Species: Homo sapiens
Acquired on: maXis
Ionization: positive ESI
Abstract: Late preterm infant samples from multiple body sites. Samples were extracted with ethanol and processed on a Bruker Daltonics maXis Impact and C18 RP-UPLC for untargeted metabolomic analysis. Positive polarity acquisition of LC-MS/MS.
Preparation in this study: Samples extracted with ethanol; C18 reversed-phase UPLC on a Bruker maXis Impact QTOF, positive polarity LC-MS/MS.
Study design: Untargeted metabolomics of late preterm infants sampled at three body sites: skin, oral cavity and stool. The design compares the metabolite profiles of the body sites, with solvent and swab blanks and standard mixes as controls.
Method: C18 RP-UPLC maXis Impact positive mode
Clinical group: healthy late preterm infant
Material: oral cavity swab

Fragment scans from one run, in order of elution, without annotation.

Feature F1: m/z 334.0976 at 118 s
m/z          Height
=========================
149.0603     100
105.0341     31
150.0631     10
215.0231     3

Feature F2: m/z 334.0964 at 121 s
m/z          Height
=========================
149.0601     100
105.0340     34
150.0634     10
215.0209     4
106.0378     2

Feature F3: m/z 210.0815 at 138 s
m/z          Height
=========================
105.0343     100
149.0603     51
95.0485      19
77.0391      8
106.0390     6
176.9840     5
150.0638     5

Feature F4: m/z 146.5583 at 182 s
m/z          Height
=========================
105.0358     100
95.0501      26
77.0396      19
91.0569      5

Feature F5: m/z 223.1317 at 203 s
m/z          Height
=========================
223.1309     100
109.1022     23
105.0360     22
151.0702     19
203.0596     17
123.0814     15
215.0240     15
109.0647     14
95.0495      14
160.0756     12

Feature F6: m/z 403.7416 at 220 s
m/z          Height
=========================
89.0604      100
133.0859     85
251.0804     64
177.1132     61
277.0953     51
207.0558     40
381.2008     39
233.0694     29
196.0880     26
240.1116     25

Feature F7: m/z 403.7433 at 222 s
m/z          Height
=========================
105.0347     100
285.0658     57
215.0238     48
371.0810     41
163.0770     37
267.0566     34
197.0144     31
389.0899     24
296.0999     24
89.0612      21

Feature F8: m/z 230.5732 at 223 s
m/z          Height
=========================
105.0350     100
215.0240     81
197.0134     55
149.0607     52
179.0024     29
160.9927     15
95.0505      11
106.0385     10
150.0637     8
77.0404      7

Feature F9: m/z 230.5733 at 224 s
m/z          Height
=========================
105.0349     100
215.0241     83
197.0134     55
149.0608     45
179.0031     34
160.9924     16
95.0504      12
106.0381     10
77.0402      8
150.0644     7

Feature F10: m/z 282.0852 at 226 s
m/z          Height
=========================
215.0238     100
105.0349     95
197.0124     59
179.0020     51
149.0605     27
160.9921     16
105.0705     14
267.0547     14
163.0272     13
95.0499      10

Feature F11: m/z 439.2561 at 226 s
m/z          Height
=========================
233.0798     100
89.0607      38
133.0864     37
177.1133     14
231.1001     10
102.0688     9
149.0610     5
437.2495     5
234.0822     4
105.0347     4

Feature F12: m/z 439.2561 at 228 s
m/z          Height
=========================
233.0795     100
89.0607      31
133.0870     28
437.2507     17
177.1122     11
149.0606     10
231.1003     10
247.0861     9
283.0233     6
215.0243     6

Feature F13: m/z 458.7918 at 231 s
m/z          Height
=========================
233.0803     100
133.0874     52
251.1635     45
89.0607      35
249.1464     29
177.1141     26
215.0225     13
105.0347     11
234.0805     10
197.0113     9

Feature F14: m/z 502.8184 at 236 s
m/z          Height
=========================
133.0866     100
89.0601      57
177.1142     40
285.0653     23
277.1068     23
295.0505     15
124.0812     13
233.0803     11
313.0602     11
87.0467      10

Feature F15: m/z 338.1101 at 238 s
m/z          Height
=========================
215.0252     100
338.1102     73
197.0128     50
105.0349     41
179.0023     33
336.1847     26
123.0804     23
285.0662     20
201.0445     18
160.9929     17

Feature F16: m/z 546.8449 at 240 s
m/z          Height
=========================
337.1068     100
133.0872     22
89.0607      19
338.1097     18
233.0798     16
177.1135     11
124.0819     5
102.0683     4
221.1400     3
339.1106     2

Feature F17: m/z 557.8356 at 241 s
m/z          Height
=========================
133.0867     100
89.0608      82
177.1129     46
144.0792     26
102.0691     22
277.0960     19
259.0889     18
124.0805     16
149.0607     16
247.0893     14

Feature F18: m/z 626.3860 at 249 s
m/z          Height
=========================
623.0367     100
624.0397     29
151.0411     23
541.0131     13
133.0878     10
89.0601      6
337.1078     6
559.0212     5
124.0825     5
107.0504     5

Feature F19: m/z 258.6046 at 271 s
m/z          Height
=========================
105.0346     100
215.0238     62
197.0134     40
163.0762     32
179.0033     25
160.9924     11
106.0378     10
95.0503      6
164.0801     5
216.0272     5

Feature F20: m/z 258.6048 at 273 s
m/z          Height
=========================
105.0346     100
215.0238     66
197.0132     44
163.0764     33
179.0028     26
160.9921     11
106.0380     9
164.0804     5
95.0498      5
216.0268     4

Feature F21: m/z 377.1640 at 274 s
m/z          Height
=========================
258.1028     100
215.0238     37
105.0345     33
313.0976     27
197.0132     24
295.0870     20
179.0019     13
209.0706     8
191.0597     7
160.9922     6

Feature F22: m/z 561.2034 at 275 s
m/z          Height
=========================
323.0818     100
341.0925     58
313.0982     39
215.0235     29
295.0872     27
197.0131     19
324.0858     15
342.0959     11
179.0038     9
261.1134     7

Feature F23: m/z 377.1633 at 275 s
m/z          Height
=========================
258.1026     100
215.0233     66
197.0133     47
295.0862     32
105.0342     29
313.0966     26
179.0024     25
209.0693     17
197.0845     16
191.0599     14

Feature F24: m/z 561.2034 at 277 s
m/z          Height
=========================
323.0818     100
341.0922     76
313.0968     51
295.0867     41
215.0240     30
197.0125     19
324.0850     15
179.0023     11
342.0943     10
314.1002     8

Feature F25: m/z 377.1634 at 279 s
m/z          Height
=========================
258.1025     100
215.0233     85
295.0857     62
197.0128     50
313.0966     37
105.0341     30
179.0020     28
197.0832     19
206.0896     15
209.0695     13

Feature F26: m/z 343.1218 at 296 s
m/z          Height
=========================
156.0807     100
343.1218     35
157.0869     33
204.0431     19
123.0787     15
155.0719     12
154.0650     12
105.0334     12
163.0748     12
277.1442     11

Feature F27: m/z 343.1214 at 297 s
m/z          Height
=========================
156.0804     100
343.1214     35
157.0870     29
105.0336     22
163.0751     20
204.0428     17
123.0783     16
277.1434     12
154.0652     11
155.0721     10

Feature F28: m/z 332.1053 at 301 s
m/z          Height
=========================
149.0598     100
105.0339     26
140.0138     13
150.0630     9
177.0274     7
332.1059     3
106.0359     2

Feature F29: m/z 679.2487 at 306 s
m/z          Height
=========================
365.1343     100
337.1033     55
366.1373     24
338.1050     8
385.1844     5
367.1442     4
367.1956     4
387.2044     3
391.0879     3
409.1650     3

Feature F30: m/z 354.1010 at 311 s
m/z          Height
=========================
215.0203     100
354.1024     86
352.2130     69
147.1178     55
149.0585     53
351.2123     51
197.0115     46
105.0314     45
267.1107     31
